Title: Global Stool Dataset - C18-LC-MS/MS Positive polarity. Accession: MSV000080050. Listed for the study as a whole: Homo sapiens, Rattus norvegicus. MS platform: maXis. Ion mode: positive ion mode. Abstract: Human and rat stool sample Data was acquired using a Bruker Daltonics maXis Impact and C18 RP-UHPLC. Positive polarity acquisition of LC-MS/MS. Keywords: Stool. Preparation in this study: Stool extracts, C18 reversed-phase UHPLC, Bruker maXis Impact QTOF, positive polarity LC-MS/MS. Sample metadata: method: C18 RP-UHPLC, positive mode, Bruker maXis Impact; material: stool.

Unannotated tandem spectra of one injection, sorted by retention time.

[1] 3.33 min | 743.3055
productMz = [138.0549, 185.0623, 186.0782, 187.0773, 204.0891, 244.1262, 449.2098, 450.2087, 451.2120, 455.2211, 491.2179, 611.2624, 612.2748, 743.3060]
intensity = [5, 5, 7, 7, 10, 5, 79, 26, 5, 4, 5, 40, 11, 100]

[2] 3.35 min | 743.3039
productMz = [115.0366, 138.0549, 187.0739, 213.1232, 232.1333, 298.1441, 449.2063, 450.2090, 451.2158, 451.2533, 611.2607, 612.2597, 613.2667, 743.3041]
intensity = [3, 3, 5, 3, 3, 4, 84, 26, 3, 3, 25, 9, 3, 100]

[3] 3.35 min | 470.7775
productMz = [112.0749, 169.1333, 183.1484, 197.1293, 198.1161, 199.1799, 211.1435, 226.1209, 227.1760, 232.1178, 239.1397, 262.1458, 295.1636, 341.1454]
intensity = [83, 74, 45, 48, 61, 100, 58, 57, 52, 93, 45, 51, 68, 57]

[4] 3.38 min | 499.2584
productMz = [110.0706, 155.0932, 181.0984, 191.0808, 209.0902, 217.1175, 266.1244, 314.1718, 318.1558, 346.1505, 363.1748, 446.2145, 474.2097, 475.2131]
intensity = [48, 17, 22, 34, 18, 100, 31, 55, 21, 59, 58, 39, 92, 23]

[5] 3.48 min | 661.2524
productMz = [133.0603, 173.1279, 197.1278, 199.0694, 201.1208, 213.0865, 230.1127, 231.1168, 270.1418, 324.0589, 329.1808, 355.1251, 397.1352, 564.1380]
intensity = [5, 4, 5, 3, 4, 16, 100, 13, 4, 3, 4, 3, 3, 3]

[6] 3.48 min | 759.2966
productMz = [203.1064, 227.1070, 230.1142, 312.1590, 330.1582, 375.1664, 418.2012, 465.1998, 466.2027, 627.2561, 628.2606, 712.2948, 713.3016, 759.2952]
intensity = [3, 3, 5, 7, 4, 3, 10, 20, 5, 8, 4, 8, 4, 100]

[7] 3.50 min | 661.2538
productMz = [133.0603, 173.1287, 199.0709, 201.1212, 208.0727, 213.0866, 230.1139, 231.1164, 240.0996, 329.1824, 397.1342, 466.1543, 564.1300, 582.1510]
intensity = [11, 6, 4, 4, 4, 16, 100, 18, 4, 6, 5, 4, 4, 4]

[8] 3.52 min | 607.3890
productMz = [116.0711, 169.1347, 197.1305, 198.1324, 213.1256, 214.1276, 296.1995, 297.2015, 312.1929, 367.2718, 393.2510, 395.2679, 396.2703, 607.3853]
intensity = [5, 38, 75, 10, 100, 13, 89, 15, 5, 12, 4, 31, 8, 5]

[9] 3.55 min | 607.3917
productMz = [116.0713, 169.1351, 170.1375, 197.1310, 198.1328, 213.1264, 214.1275, 296.2006, 297.2017, 312.1937, 367.2729, 395.2689, 396.2707, 607.3840]
intensity = [8, 49, 5, 82, 14, 100, 17, 96, 22, 7, 16, 35, 9, 6]

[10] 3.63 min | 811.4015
productMz = [121.0273, 126.0554, 144.0665, 167.0330, 186.0753, 197.0431, 204.0867, 215.1392, 256.0814, 274.0909, 292.1025, 341.1783, 650.3820, 751.4274]
intensity = [20, 21, 24, 30, 25, 21, 56, 22, 16, 100, 30, 14, 14, 24]

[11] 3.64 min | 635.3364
productMz = [183.1498, 195.1128, 199.1042, 213.1212, 217.1167, 229.1540, 244.1289, 287.0537, 296.1629, 314.1695, 315.1726, 341.1837, 355.1567, 391.2345]
intensity = [6, 9, 8, 6, 53, 12, 7, 7, 11, 100, 10, 6, 6, 8]

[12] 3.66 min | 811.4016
productMz = [126.0542, 138.0550, 144.0651, 167.0331, 186.0755, 197.0458, 204.0860, 215.1390, 274.0921, 275.0952, 292.1015, 341.1804, 409.2442, 751.4255]
intensity = [27, 19, 26, 32, 44, 38, 62, 29, 100, 19, 33, 25, 18, 26]

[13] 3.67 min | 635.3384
productMz = [147.0743, 181.0950, 183.1494, 217.1172, 218.1190, 219.1312, 229.1524, 244.1300, 245.1247, 314.1717, 315.1720, 391.2295, 392.2253, 427.2653]
intensity = [8, 11, 10, 54, 11, 8, 11, 12, 9, 100, 22, 9, 8, 8]

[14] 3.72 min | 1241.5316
productMz = [204.0845, 329.1801, 555.2411, 800.2719, 815.3784, 896.4268, 897.4529, 913.3547, 914.4427, 915.4565, 994.4186, 1012.4225, 1013.4269, 1241.5343]
intensity = [28, 28, 24, 35, 38, 24, 34, 60, 46, 83, 25, 100, 46, 62]

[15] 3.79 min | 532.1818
productMz = [202.0862, 203.0944, 340.1169, 341.1237, 356.1489, 356.2013, 357.1512, 358.1516, 532.1806]
intensity = [8, 5, 2, 3, 100, 2, 23, 5, 13]

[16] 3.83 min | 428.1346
productMz = [122.0642, 185.1619, 188.0694, 194.1185, 205.0718, 209.0444, 220.0963, 232.1135, 236.0891, 311.0596, 340.1132, 380.1129, 384.1401, 428.1342]
intensity = [5, 4, 4, 4, 10, 26, 19, 4, 11, 4, 11, 5, 4, 100]

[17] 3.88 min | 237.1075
productMz = [162.0511, 168.0506, 169.0589, 175.0554, 176.0634, 177.0564, 184.0473, 185.0548, 190.0617, 192.0618, 193.0677, 198.0597, 199.0646, 214.0730]
intensity = [49, 62, 98, 48, 58, 37, 100, 68, 38, 57, 36, 73, 47, 66]

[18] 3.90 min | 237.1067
productMz = [162.0490, 164.0650, 168.0492, 169.0564, 170.0631, 176.0523, 177.0590, 184.0458, 190.0631, 192.0588, 193.0690, 198.0609, 199.0623, 214.0741]
intensity = [67, 38, 39, 57, 34, 36, 38, 100, 35, 79, 35, 60, 48, 66]

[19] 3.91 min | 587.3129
productMz = [120.0799, 147.0751, 147.1145, 187.1066, 213.1231, 215.1337, 217.1358, 233.1629, 261.1571, 300.1232, 457.2273, 457.7332, 557.2141, 585.2874]
intensity = [100, 45, 41, 56, 87, 61, 41, 52, 49, 48, 79, 48, 48, 63]

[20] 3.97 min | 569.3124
productMz = [101.0665, 120.0812, 126.0519, 145.0436, 199.1789, 213.1209, 216.1208, 227.1016, 230.1056, 244.1316, 260.1037, 342.1743, 436.1146, 569.3138]
intensity = [13, 13, 11, 8, 10, 12, 12, 9, 10, 8, 9, 11, 8, 100]

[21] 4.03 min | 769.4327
productMz = [197.1273, 213.1227, 214.1259, 239.1382, 296.1954, 323.1582, 338.2067, 395.2641, 422.2269, 437.2743, 521.2933, 539.3047, 557.3160, 607.3791]
intensity = [11, 100, 12, 11, 18, 13, 29, 18, 24, 16, 18, 15, 23, 9]

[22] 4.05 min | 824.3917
productMz = [146.0922, 217.1340, 245.1276, 257.1236, 337.1497, 338.1504, 341.1792, 354.1754, 360.1909, 437.2100, 465.2054, 466.2126, 562.2621, 709.3292]
intensity = [23, 55, 40, 57, 91, 21, 23, 70, 52, 30, 100, 25, 25, 37]

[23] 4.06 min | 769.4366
productMz = [197.1288, 213.1238, 214.1263, 239.1392, 296.1970, 338.2081, 395.2643, 422.2302, 437.2768, 521.2970, 539.3069, 557.3203, 754.4394, 755.4417]
intensity = [11, 100, 12, 15, 20, 23, 17, 22, 18, 18, 11, 19, 47, 14]

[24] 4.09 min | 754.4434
productMz = [116.0728, 127.0425, 136.0758, 142.0844, 199.1772, 204.0978, 227.1764, 235.0786, 244.1310, 354.1810, 422.2500, 592.3896, 634.3989, 754.4409]
intensity = [35, 31, 32, 26, 27, 40, 25, 27, 54, 26, 26, 33, 42, 100]

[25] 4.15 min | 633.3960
productMz = [116.0706, 187.1122, 195.1514, 213.1219, 214.1246, 223.1439, 225.1561, 244.1219, 294.2184, 312.1857, 322.2112, 393.2864, 421.2814, 422.2851]
intensity = [15, 8, 12, 100, 12, 18, 9, 9, 12, 11, 43, 12, 49, 15]

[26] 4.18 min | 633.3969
productMz = [127.0403, 133.0850, 197.1281, 213.1225, 214.1266, 217.1219, 223.1424, 289.1491, 294.2180, 322.2103, 323.2174, 393.2885, 421.2816, 633.3997]
intensity = [12, 22, 12, 100, 17, 11, 23, 11, 18, 32, 17, 21, 30, 13]

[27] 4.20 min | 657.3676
productMz = [147.0777, 159.0905, 197.1469, 213.1292, 217.1344, 219.0774, 227.1035, 244.1320, 261.1272, 279.1382, 285.1218, 300.1575, 352.1721, 657.3682]
intensity = [17, 13, 9, 14, 25, 10, 11, 12, 9, 11, 11, 15, 10, 100]

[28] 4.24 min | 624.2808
productMz = [120.0816, 234.1230, 331.9538, 353.9538, 393.9689, 410.2044, 455.9870, 475.9959, 477.9873, 525.2271, 540.0054, 541.0083, 558.0157, 622.0297]
intensity = [3, 10, 3, 3, 3, 3, 4, 6, 5, 3, 17, 4, 5, 100]

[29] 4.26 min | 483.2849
productMz = [116.0667, 126.0552, 147.0760, 183.1475, 185.0963, 195.1080, 211.1424, 215.1384, 294.1776, 308.1953, 312.1904, 391.2297, 409.2437, 426.2660]
intensity = [19, 19, 17, 30, 16, 22, 29, 100, 17, 25, 22, 18, 24, 26]

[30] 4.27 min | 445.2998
productMz = [136.0706, 173.1280, 174.1309, 201.1215, 245.1844, 350.0763, 351.0512, 351.0804, 353.0997, 366.0730, 368.0875, 371.1099, 381.0966, 399.1064]
intensity = [7, 100, 9, 22, 18, 9, 8, 11, 7, 12, 8, 13, 9, 14]

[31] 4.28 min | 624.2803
productMz = [120.0787, 234.1227, 247.9281, 289.9439, 331.9514, 393.9702, 415.9702, 455.9855, 475.9922, 477.9867, 540.0049, 541.0093, 558.0146, 622.0281]
intensity = [4, 3, 3, 2, 4, 4, 2, 3, 3, 5, 15, 3, 5, 100]

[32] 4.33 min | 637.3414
productMz = [197.1283, 213.1218, 216.1240, 217.1293, 225.1230, 229.1553, 234.1326, 297.1579, 324.1909, 325.1536, 327.1674, 345.1797, 355.1639, 363.1912]
intensity = [50, 100, 53, 24, 71, 88, 27, 34, 56, 37, 36, 27, 46, 29]

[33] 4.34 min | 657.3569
productMz = [186.1264, 201.1208, 227.1040, 244.1287, 256.1269, 284.1238, 285.1238, 316.1437, 352.1555, 417.2408, 433.2383, 443.2439, 560.3018, 657.3588]
intensity = [8, 9, 9, 9, 8, 7, 6, 8, 6, 8, 8, 17, 17, 100]

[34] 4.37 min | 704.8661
productMz = [136.0721, 183.1496, 198.1259, 215.1390, 226.1168, 227.1019, 229.1531, 244.1281, 245.1280, 339.2027, 341.1810, 342.1793, 451.2145, 599.3175]
intensity = [15, 14, 15, 19, 30, 17, 20, 70, 15, 22, 100, 24, 17, 19]

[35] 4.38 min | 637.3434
productMz = [213.1223, 216.1227, 225.1220, 229.1539, 234.1329, 246.1125, 297.1599, 299.1722, 325.1522, 327.1690, 345.1789, 355.1614, 363.1900, 583.3116]
intensity = [28, 59, 17, 100, 22, 19, 55, 18, 33, 39, 44, 20, 23, 18]

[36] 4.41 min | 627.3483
productMz = [101.0683, 127.0874, 155.0823, 183.1481, 217.0838, 217.1333, 229.1537, 257.1863, 317.0623, 337.2200, 383.2259, 484.2914, 512.2880, 627.3495]
intensity = [29, 30, 67, 45, 29, 56, 54, 34, 53, 47, 48, 70, 29, 100]

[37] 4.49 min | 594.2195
productMz = [112.0771, 120.0799, 187.1080, 215.1025, 219.1480, 247.1444, 362.1711, 383.1112, 558.1944, 576.2112, 576.3907, 577.3922, 591.3757, 594.2202]
intensity = [7, 13, 11, 7, 16, 12, 13, 10, 7, 11, 100, 35, 8, 9]

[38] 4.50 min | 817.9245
productMz = [147.0768, 226.1186, 227.1136, 234.1125, 244.1281, 245.1273, 339.2049, 340.2044, 341.1822, 342.1840, 354.1770, 571.3246, 599.3145, 600.3274]
intensity = [11, 38, 11, 7, 35, 14, 10, 9, 100, 20, 7, 6, 10, 9]

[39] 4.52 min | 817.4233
productMz = [115.0854, 147.0781, 198.1260, 226.1196, 227.1194, 244.1309, 245.1321, 300.1600, 339.2021, 341.1845, 342.1855, 470.2385, 599.3205, 711.3445]
intensity = [9, 12, 12, 35, 8, 51, 13, 9, 30, 100, 16, 11, 11, 8]

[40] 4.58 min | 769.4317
productMz = [213.1235, 226.1165, 239.1334, 244.1248, 245.1249, 296.1972, 323.1629, 338.2030, 354.1768, 395.2672, 422.2265, 423.2308, 437.2712, 557.3197]
intensity = [100, 35, 20, 31, 21, 22, 26, 21, 29, 29, 22, 23, 24, 25]

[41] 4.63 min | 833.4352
productMz = [115.0850, 147.0763, 198.1248, 226.1174, 233.1267, 244.1291, 245.1315, 261.1255, 354.1816, 451.2275, 469.2428, 470.2402, 599.3104, 600.3178]
intensity = [7, 15, 8, 26, 7, 100, 18, 7, 13, 8, 8, 7, 11, 8]

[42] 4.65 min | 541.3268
productMz = [136.0791, 159.0902, 168.1019, 197.1314, 220.0930, 229.1602, 255.2117, 346.2725, 364.2854, 365.2910, 523.3196, 524.3281, 535.7600, 541.3281]
intensity = [3, 3, 4, 3, 4, 3, 4, 3, 27, 5, 6, 5, 6, 100]

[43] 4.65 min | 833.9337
productMz = [147.0763, 198.1255, 217.1293, 226.1176, 227.1254, 244.1285, 245.1317, 246.1339, 261.1271, 354.1788, 451.2288, 469.2378, 599.3155, 825.4152]
intensity = [24, 12, 13, 33, 8, 100, 23, 9, 11, 12, 11, 13, 12, 12]

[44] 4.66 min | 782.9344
productMz = [129.1010, 158.0928, 186.0876, 199.1107, 226.1194, 227.1025, 242.1492, 244.1270, 301.1140, 340.1875, 414.2020, 457.2577, 641.3220, 683.3654]
intensity = [45, 48, 100, 29, 34, 35, 39, 46, 91, 42, 42, 41, 48, 55]

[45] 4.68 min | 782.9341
productMz = [136.0731, 158.0943, 169.0566, 186.0860, 226.1148, 227.1025, 244.1314, 284.0859, 301.1182, 323.1642, 340.1945, 414.1997, 457.2695, 641.3180]
intensity = [35, 55, 42, 100, 53, 59, 88, 35, 91, 42, 39, 37, 57, 36]

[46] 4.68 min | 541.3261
productMz = [101.0685, 120.0794, 136.0764, 159.0901, 163.0919, 213.1098, 213.1615, 215.1409, 287.1442, 364.2847, 365.2848, 396.1489, 523.3089, 541.3261]
intensity = [8, 9, 14, 11, 8, 8, 9, 9, 9, 32, 14, 17, 9, 100]

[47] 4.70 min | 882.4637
productMz = [115.0864, 198.1226, 226.1185, 227.1207, 233.1276, 244.1308, 324.1546, 341.1828, 342.1830, 451.2340, 452.2247, 486.2332, 566.2943, 599.3192]
intensity = [8, 10, 100, 12, 7, 7, 7, 55, 8, 14, 7, 7, 12, 8]

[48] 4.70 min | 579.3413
productMz = [147.1121, 187.1435, 199.1761, 215.1384, 227.1769, 229.1182, 231.0797, 260.1977, 345.1049, 373.2800, 413.1687, 458.1884, 459.2031, 486.3655]
intensity = [24, 100, 9, 11, 11, 10, 8, 13, 31, 9, 10, 16, 9, 8]

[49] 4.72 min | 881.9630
productMz = [115.0864, 198.1234, 226.1185, 227.1222, 324.1541, 339.2032, 341.1812, 342.1855, 451.2271, 452.2350, 486.2338, 566.2894, 599.3146, 824.4296]
intensity = [10, 15, 100, 15, 9, 7, 51, 14, 14, 6, 9, 10, 11, 7]

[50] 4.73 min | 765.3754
productMz = [169.0627, 195.1129, 203.1017, 207.0670, 217.1324, 226.1171, 244.1288, 245.1265, 257.1250, 261.1238, 314.1461, 451.2272, 458.2334, 672.3445]
intensity = [15, 19, 100, 15, 24, 62, 21, 16, 24, 18, 24, 42, 17, 15]

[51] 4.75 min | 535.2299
productMz = [119.0474, 120.0559, 124.1120, 136.0755, 137.0791, 188.1077, 233.1298, 261.1217, 285.0900, 358.1781, 477.1902, 479.1947, 510.1599, 511.1657]
intensity = [12, 7, 9, 100, 10, 11, 9, 7, 8, 8, 7, 8, 9, 11]

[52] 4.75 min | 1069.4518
productMz = [203.1030, 217.1316, 226.1201, 358.1740, 427.1996, 428.2018, 511.1744, 535.1671, 712.2628, 793.3119, 956.3600, 957.3669, 1041.4500, 1069.4565]
intensity = [15, 9, 10, 21, 24, 10, 13, 9, 9, 9, 12, 13, 16, 100]

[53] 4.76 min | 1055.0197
productMz = [147.0769, 203.1020, 217.1318, 226.1180, 244.1302, 257.1297, 323.1793, 423.2370, 447.2216, 451.2354, 672.3333, 673.3298, 695.3507, 711.3462]
intensity = [13, 100, 17, 31, 26, 19, 15, 13, 56, 33, 28, 23, 20, 14]

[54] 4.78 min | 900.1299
productMz = [115.0885, 147.0763, 198.1236, 226.1194, 244.1301, 245.1312, 339.2061, 340.1975, 451.2336, 469.2423, 599.3247, 694.3549, 711.3479, 824.4392]
intensity = [10, 29, 13, 55, 100, 13, 15, 18, 16, 18, 9, 10, 13, 11]

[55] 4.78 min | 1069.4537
productMz = [136.0799, 203.1043, 204.0880, 226.1201, 244.1296, 245.1346, 274.0935, 274.1428, 292.1029, 358.1784, 427.2040, 511.1669, 956.3519, 1069.4487]
intensity = [17, 15, 25, 15, 19, 18, 35, 13, 25, 27, 26, 17, 17, 100]

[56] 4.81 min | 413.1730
productMz = [133.0661, 161.0613, 190.0630, 191.0686, 202.0903, 204.0653, 349.0948, 352.0824, 352.1198, 366.0931, 367.1070, 368.1092, 382.1304, 383.1354]
intensity = [6, 9, 13, 12, 5, 6, 7, 10, 14, 9, 30, 10, 100, 26]

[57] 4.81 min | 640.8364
productMz = [116.0715, 136.0775, 213.1231, 214.1298, 217.1329, 226.1205, 253.0909, 323.1768, 357.2038, 374.2040, 451.2275, 453.2276, 471.2493, 599.3154]
intensity = [13, 10, 100, 11, 14, 31, 10, 9, 10, 9, 9, 10, 11, 12]

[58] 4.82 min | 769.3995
productMz = [97.0275, 116.0707, 127.0405, 132.0986, 198.1253, 212.1036, 226.1176, 227.1037, 233.1326, 244.1289, 299.1465, 324.1620, 341.1852, 506.2328]
intensity = [19, 26, 19, 19, 20, 18, 100, 30, 19, 29, 39, 23, 30, 24]

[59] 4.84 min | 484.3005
productMz = [110.0697, 139.1158, 156.0778, 159.0890, 224.0873, 293.2105, 309.0945, 420.2886, 421.2823, 438.2921, 466.2926, 466.3465, 467.2879, 484.2997]
intensity = [44, 20, 23, 23, 19, 25, 19, 39, 22, 24, 34, 27, 32, 100]

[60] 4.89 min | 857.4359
productMz = [198.1240, 217.1342, 226.1192, 227.1205, 244.1277, 299.1376, 323.1671, 341.1801, 354.1747, 451.2261, 470.2458, 486.2310, 566.2971, 696.3568]
intensity = [22, 15, 100, 24, 39, 11, 13, 22, 14, 23, 12, 11, 15, 11]

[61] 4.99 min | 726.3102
productMz = [120.0819, 133.0630, 147.0773, 275.1035, 281.1193, 369.1465, 373.1363, 401.1723, 402.1788, 432.2151, 433.2190, 594.2689, 595.2704, 726.3090]
intensity = [11, 13, 18, 14, 15, 20, 13, 22, 15, 52, 18, 30, 16, 100]

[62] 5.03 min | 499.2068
productMz = [162.0906, 190.0855, 206.0810, 220.0969, 307.0944, 308.1045, 309.1119, 339.1231, 350.0818, 365.1148, 381.1174, 382.1254, 396.1406, 397.1476]
intensity = [14, 32, 55, 31, 13, 23, 14, 41, 17, 23, 14, 22, 100, 25]

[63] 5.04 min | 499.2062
productMz = [162.0899, 189.0801, 206.0798, 220.0957, 308.1001, 309.1073, 339.1213, 350.0949, 365.1184, 367.1055, 382.1205, 396.1432, 397.1446, 468.1606]
intensity = [44, 21, 92, 62, 22, 21, 77, 19, 44, 27, 32, 100, 24, 31]

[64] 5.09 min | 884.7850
productMz = [211.1439, 226.1211, 233.1258, 244.1275, 245.1344, 252.1337, 261.1221, 337.2204, 365.2163, 480.2814, 481.2832, 512.2871, 627.3517, 772.3975]
intensity = [18, 32, 27, 43, 19, 19, 21, 53, 66, 100, 19, 20, 16, 26]

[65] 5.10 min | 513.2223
productMz = [176.1044, 192.0684, 203.0924, 204.1008, 234.1123, 235.1145, 332.0677, 365.1008, 366.1098, 367.1024, 382.1287, 396.3259, 468.1608, 513.2231]
intensity = [11, 10, 20, 15, 100, 20, 11, 11, 9, 11, 16, 13, 29, 17]

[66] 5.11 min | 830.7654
productMz = [115.0852, 226.1176, 233.1261, 244.1279, 245.1298, 339.1957, 451.2253, 452.2363, 469.2440, 486.2360, 564.3131, 565.3101, 599.3211, 824.4365]
intensity = [12, 69, 15, 100, 24, 28, 15, 12, 14, 13, 13, 13, 15, 14]

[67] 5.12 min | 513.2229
productMz = [115.0732, 176.1071, 203.0929, 209.0582, 223.1016, 234.1129, 235.1169, 350.0735, 365.0939, 382.1307, 396.3241, 468.1609, 494.2816, 513.2177]
intensity = [17, 38, 19, 27, 15, 100, 54, 15, 23, 19, 35, 40, 19, 33]

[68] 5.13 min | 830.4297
productMz = [147.0776, 198.1232, 217.1350, 226.1184, 227.1016, 233.1280, 244.1286, 245.1266, 261.1214, 337.1448, 453.2030, 469.2366, 486.2325, 828.3746]
intensity = [13, 18, 14, 28, 13, 25, 100, 16, 19, 14, 13, 16, 17, 13]

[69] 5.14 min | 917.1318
productMz = [115.0882, 116.0721, 136.0769, 204.0840, 226.1187, 233.1287, 244.1300, 261.1256, 339.2006, 341.1801, 435.1982, 451.2273, 564.3071, 566.2989]
intensity = [20, 25, 25, 56, 100, 21, 21, 20, 41, 49, 21, 33, 29, 30]

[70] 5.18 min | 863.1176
productMz = [115.0849, 198.1229, 226.1185, 227.1198, 233.1281, 261.1190, 339.2034, 341.1790, 342.1873, 451.2274, 486.2316, 564.3124, 599.3176, 824.4193]
intensity = [11, 13, 100, 11, 13, 8, 15, 22, 9, 17, 12, 14, 11, 10]

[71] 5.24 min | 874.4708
productMz = [130.0650, 159.0903, 160.0931, 233.1627, 234.1643, 261.1591, 272.1707, 322.1513, 350.1521, 447.2313, 583.3514, 584.3571, 697.3956, 810.4802]
intensity = [18, 100, 22, 50, 17, 38, 67, 19, 20, 29, 57, 19, 23, 34]

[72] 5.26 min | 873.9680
productMz = [159.0898, 229.0919, 233.1645, 244.1281, 261.1604, 272.1706, 273.1738, 322.1520, 323.1853, 447.2330, 583.3550, 584.3535, 697.3902, 810.4832]
intensity = [100, 32, 65, 24, 48, 100, 26, 38, 30, 44, 88, 28, 37, 29]

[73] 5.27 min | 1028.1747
productMz = [167.0320, 197.0442, 204.0866, 245.1130, 274.0918, 275.0934, 292.1013, 342.1800, 486.2590, 495.1853, 583.3239, 827.4280, 828.4331, 859.4467]
intensity = [19, 12, 39, 100, 77, 22, 33, 19, 10, 17, 58, 20, 17, 12]

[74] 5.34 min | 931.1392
productMz = [126.0549, 144.0651, 186.0752, 204.0854, 245.1138, 246.1199, 274.0910, 292.1017, 455.2608, 472.2907, 583.3223, 584.3221, 827.4259, 828.4365]
intensity = [28, 15, 28, 45, 100, 18, 52, 19, 15, 17, 37, 17, 20, 18]

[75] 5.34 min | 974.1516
productMz = [167.0324, 186.0762, 197.0439, 204.0843, 245.1138, 256.0811, 274.0910, 275.0949, 292.1021, 366.1367, 455.2665, 583.3179, 584.3201, 827.4255]
intensity = [17, 19, 19, 27, 100, 17, 88, 20, 43, 13, 13, 39, 14, 14]

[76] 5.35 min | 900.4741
productMz = [198.1250, 226.1178, 227.1213, 263.1472, 339.2022, 341.1820, 342.1920, 470.2408, 486.2368, 564.3145, 567.2939, 599.3144, 711.3765, 825.4353]
intensity = [21, 100, 15, 12, 39, 37, 13, 17, 22, 13, 18, 12, 15, 15]

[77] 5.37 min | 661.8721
productMz = [169.1321, 199.1040, 199.1454, 209.0922, 245.1138, 246.1150, 257.1848, 298.1757, 342.1765, 397.2412, 398.2482, 455.2658, 496.3149, 583.3226]
intensity = [7, 7, 7, 9, 100, 20, 9, 16, 13, 16, 8, 11, 20, 10]

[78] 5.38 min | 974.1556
productMz = [121.0271, 167.0324, 179.0340, 204.0870, 226.1151, 245.1131, 246.1157, 274.0926, 275.0949, 292.1045, 342.1797, 583.3232, 827.4298, 828.4321]
intensity = [12, 18, 14, 28, 13, 94, 14, 100, 14, 36, 14, 43, 20, 14]

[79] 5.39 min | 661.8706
productMz = [120.0781, 167.1198, 197.1276, 245.1119, 246.1182, 280.1624, 298.1764, 342.1805, 355.1644, 397.2465, 455.2634, 496.3091, 583.3177, 584.3165]
intensity = [9, 11, 12, 100, 16, 9, 22, 10, 9, 24, 13, 28, 14, 9]

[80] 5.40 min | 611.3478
productMz = [120.0792, 126.0518, 197.1284, 245.1123, 246.1158, 296.1931, 342.1786, 367.2690, 395.2625, 427.2629, 455.2636, 492.3169, 583.3218, 584.3193]
intensity = [9, 8, 25, 100, 15, 31, 23, 9, 16, 19, 16, 9, 20, 11]

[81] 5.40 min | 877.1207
productMz = [168.0643, 186.0759, 204.0870, 217.1333, 226.1170, 244.1296, 245.1127, 246.1172, 274.0914, 292.0989, 472.2930, 583.3246, 584.3275, 827.4341]
intensity = [12, 11, 28, 11, 11, 18, 100, 20, 27, 13, 10, 28, 10, 12]

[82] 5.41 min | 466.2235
productMz = [110.0942, 128.1050, 137.0610, 147.0446, 197.1323, 199.1497, 203.0679, 255.1028, 288.1586, 293.2059, 386.2685, 405.1071, 448.2185, 466.2222]
intensity = [17, 56, 21, 16, 18, 17, 38, 16, 44, 16, 44, 18, 15, 100]

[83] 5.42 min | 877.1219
productMz = [138.0555, 204.0863, 226.1188, 244.1308, 245.1136, 246.1157, 274.0911, 292.1045, 455.2657, 554.3493, 583.3263, 584.3303, 827.4280, 828.4272]
intensity = [13, 26, 12, 16, 100, 13, 64, 24, 11, 11, 35, 21, 15, 11]

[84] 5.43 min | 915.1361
productMz = [126.0543, 186.0752, 200.1382, 204.0865, 226.1195, 245.1125, 246.1151, 274.0927, 275.0880, 292.1040, 342.1796, 583.3241, 584.3298, 827.4321]
intensity = [10, 22, 19, 27, 9, 100, 21, 42, 9, 16, 14, 21, 17, 16]

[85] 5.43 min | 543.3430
productMz = [110.0232, 158.0811, 170.1136, 197.1271, 215.1377, 220.1091, 229.1023, 233.1282, 249.1654, 293.2053, 305.0454, 311.1862, 525.3371, 543.3425]
intensity = [6, 7, 9, 7, 9, 8, 7, 8, 6, 8, 6, 7, 15, 100]

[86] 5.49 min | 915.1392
productMz = [101.0691, 144.0686, 167.0779, 197.0416, 204.0865, 244.1282, 245.1121, 246.1179, 274.0912, 292.1028, 583.3268, 584.3303, 827.4400, 828.4320]
intensity = [26, 23, 30, 26, 58, 38, 100, 25, 63, 46, 39, 33, 29, 26]

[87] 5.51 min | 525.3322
productMz = [157.0990, 158.0851, 159.1161, 168.0247, 173.1306, 186.1365, 237.1614, 302.1474, 303.1538, 317.2260, 335.2362, 346.1345, 410.2689, 525.3322]
intensity = [16, 13, 8, 10, 10, 7, 8, 15, 13, 11, 19, 15, 19, 100]

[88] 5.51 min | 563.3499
productMz = [116.0685, 151.0437, 169.1319, 187.0882, 188.1364, 199.1469, 242.1138, 299.1270, 461.1246, 479.2480, 545.3329, 545.3773, 548.3008, 563.3454]
intensity = [8, 7, 8, 6, 6, 6, 7, 7, 8, 6, 7, 8, 6, 100]

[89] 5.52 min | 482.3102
productMz = [153.0696, 171.1150, 191.0852, 203.0856, 216.0922, 219.1152, 231.1152, 232.1199, 262.1577, 317.2263, 335.2360, 353.2436, 410.2663, 411.2742]
intensity = [8, 9, 17, 8, 30, 11, 100, 12, 14, 15, 19, 11, 12, 8]

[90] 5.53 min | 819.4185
productMz = [145.0508, 147.0791, 198.1208, 217.1318, 226.1164, 244.1283, 245.1302, 285.1704, 353.1837, 354.1757, 436.2534, 469.2435, 470.2368, 697.3532]
intensity = [33, 20, 25, 43, 85, 100, 34, 22, 34, 21, 32, 27, 29, 20]

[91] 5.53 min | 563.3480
productMz = [121.0650, 136.0763, 173.1279, 188.0695, 229.1559, 289.6834, 295.1081, 299.1503, 344.1190, 346.9604, 402.2054, 545.3339, 561.3315, 563.3482]
intensity = [6, 8, 12, 5, 8, 5, 5, 7, 5, 5, 6, 10, 5, 100]
